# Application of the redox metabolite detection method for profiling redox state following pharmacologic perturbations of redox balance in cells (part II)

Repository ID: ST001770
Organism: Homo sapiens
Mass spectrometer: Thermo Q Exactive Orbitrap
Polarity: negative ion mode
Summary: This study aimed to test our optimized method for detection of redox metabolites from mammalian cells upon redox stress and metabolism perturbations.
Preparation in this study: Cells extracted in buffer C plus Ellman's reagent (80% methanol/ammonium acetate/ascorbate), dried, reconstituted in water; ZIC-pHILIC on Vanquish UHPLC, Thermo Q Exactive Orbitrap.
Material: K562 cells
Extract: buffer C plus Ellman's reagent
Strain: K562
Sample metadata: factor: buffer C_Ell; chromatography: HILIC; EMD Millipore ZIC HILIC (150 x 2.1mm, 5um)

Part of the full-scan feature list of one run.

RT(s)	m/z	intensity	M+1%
11	115.077	3.8e5	-
18	143.108	6.3e5	-
20	81.046	6.9e5	-
23	115.076	3.4e5	-
26	128.035	4.1e5	-
30	135.971	3.6e5	-
33	143.108	6.5e5	-
33	73.029	2.9e5	-
35	128.035	4.0e5	-
39	86.000	1.2e5	-
45	138.911	3.4e5	-
47	117.929	1.0e6	8
47	115.076	4.0e5	-
47	244.875	2.1e5	-
47	260.849	8.3e4	-
48	81.046	7.4e5	-
48	146.966	4.0e5	-
48	178.903	3.5e5	-
48	216.854	3.0e5	-
48	118.927	2.5e5	-
48	256.846	2.4e5	-
48	201.906	1.8e5	-
48	156.921	1.5e5	-
48	284.868	1.3e5	-
48	133.945	1.3e5	-
48	161.914	1.2e5	-
48	99.926	1.0e5	-
48	278.828	9.5e4	-
48	217.854	7.4e4	-
48	154.885	6.2e4	-
50	194.906	8.8e5	-
50	134.895	4.5e5	-
50	128.035	4.1e5	-
50	100.986	4.1e5	-
50	136.892	1.3e5	-
50	195.906	1.3e5	-
50	290.945	8.3e4	-
50	272.883	6.3e4	-
51	114.934	3.6e5	-
51	316.891	1.0e5	24
51	300.842	6.2e4	-
53	143.108	6.5e5	-
54	81.046	7.0e5	-
54	115.076	3.8e5	9
54	135.971	2.9e5	-
56	143.916	1.0e5	-
57	143.108	6.3e5	-
57	128.035	4.0e5	-
59	121.030	3.1e5	-
59	96.970	1.3e5	-
59	350.871	8.1e4	-
60	91.022	9.3e5	3
60	135.971	2.8e5	-
62	81.046	7.0e5	-
69	143.108	6.5e5	-
69	100.986	3.8e5	-
76	143.108	5.9e5	-
84	100.986	3.9e5	-
87	121.030	3.0e5	-
89	91.022	8.9e5	-
95	797.538	1.8e5	-
95	416.762	1.0e5	55
96	465.305	2.4e5	49
96	463.265	1.6e5	50
96	647.250	6.6e4	-
96	392.762	6.4e4	-
97	861.556	9.2e5	49
97	819.523	8.9e5	-
97	835.538	7.1e5	-
97	834.531	6.8e5	-
97	836.548	6.2e5	44
97	764.527	6.1e5	47
97	745.506	5.1e5	-
97	788.553	5.1e5	-
97	945.361	5.0e5	-
97	887.569	4.7e5	46
97	786.535	4.5e5	-
97	762.514	4.2e5	55
97	833.522	3.9e5	-
97	760.519	3.8e5	-
97	287.143	3.8e5	39
97	865.509	3.7e5	-
97	911.570	3.6e5	-
97	909.554	3.4e5	53
97	961.338	2.7e5	-
97	821.538	2.7e5	-
97	771.524	2.6e5	-
97	272.119	2.5e5	31
97	889.587	2.4e5	-
97	772.532	2.4e5	-
97	449.250	1.2e5	82
97	619.218	1.2e5	-
97	274.131	1.1e5	-
97	473.283	9.7e4	-
97	393.264	8.7e4	-
97	472.347	8.7e4	-
97	83.061	8.7e4	-
97	417.769	7.8e4	-
97	698.489	6.8e4	-
97	493.321	6.6e4	-
97	365.238	6.3e4	-
99	280.135	2.4e5	35
99	321.211	1.3e5	-
99	379.754	6.8e4	-
100	746.516	8.8e5	-
100	722.517	7.8e5	46
100	866.562	7.6e5	58
100	534.489	6.0e5	40
100	894.592	5.9e5	56
100	716.528	5.6e5	-
100	337.206	5.4e5	-
100	441.254	5.2e5	24
100	870.592	5.1e5	46
100	720.501	4.4e5	-
100	381.232	3.7e5	23
100	274.124	3.2e5	-
100	840.546	2.8e5	-
100	388.254	2.5e5	-
100	365.343	2.3e5	32
100	425.258	2.1e5	-
100	816.544	2.0e5	-
100	465.290	1.5e5	30
100	429.374	1.3e5	-
100	508.474	1.3e5	-
100	684.266	1.2e5	-
100	389.257	1.2e5	-
100	697.296	1.1e5	40
100	390.269	9.8e4	-
100	469.284	9.0e4	-
100	393.374	8.4e4	-
100	394.271	8.3e4	-
100	259.613	7.2e4	-
100	341.196	7.1e4	-
100	573.381	7.1e4	-
100	557.338	7.0e4	-
100	377.237	7.0e4	-
100	467.306	6.3e4	-
100	618.586	6.1e4	-
100	434.237	5.9e4	-
101	644.602	2.8e5	-
101	485.280	2.3e5	33
101	313.079	2.2e5	25
101	422.231	1.9e5	-
101	281.125	1.3e5	-
101	311.296	1.2e5	-
101	303.233	1.0e5	-
102	842.561	1.0e6	43
102	844.577	8.4e5	56
102	714.512	6.0e5	-
102	892.577	4.5e5	-
102	778.566	4.4e5	-
102	699.500	4.3e5	66
102	91.178	3.9e5	-
102	806.560	3.6e5	-
102	807.600	3.5e5	-
102	738.498	3.4e5	-
102	852.583	2.8e5	-
102	805.584	2.7e5	-
102	828.581	2.1e5	-
102	321.175	1.9e5	-
102	91.289	1.6e5	-
102	88.063	1.6e5	-
102	337.312	1.5e5	-
102	329.249	1.4e5	-
102	367.359	1.3e5	-
102	280.236	1.2e5	-
102	698.517	1.2e5	-
102	426.969	1.1e5	-
102	690.483	1.1e5	-
102	343.171	1.0e5	-
102	537.320	9.0e4	-
102	362.238	8.6e4	-
102	279.164	8.2e4	-
102	699.566	8.0e4	-
102	686.482	8.0e4	-
102	323.081	7.1e4	-
102	313.165	5.8e4	-
103	509.289	2.6e5	-
104	259.112	4.5e5	-
104	293.143	4.3e5	-
104	269.249	4.3e5	-
104	299.260	3.9e5	-
104	388.156	3.3e5	-
104	327.233	3.2e5	22
104	645.452	2.8e5	-
104	646.618	2.5e5	-
104	671.468	2.3e5	-
104	410.001	2.1e5	-
104	438.992	2.1e5	-
104	394.007	2.0e5	-
104	91.288	1.5e5	-
104	648.426	1.5e5	-
104	324.292	1.2e5	-
104	349.206	1.2e5	-
105	297.153	7.0e5	-
105	423.027	5.2e5	-
105	336.013	3.2e5	-
105	481.038	1.6e5	-
106	275.979	7.5e5	-
106	804.581	5.8e5	-
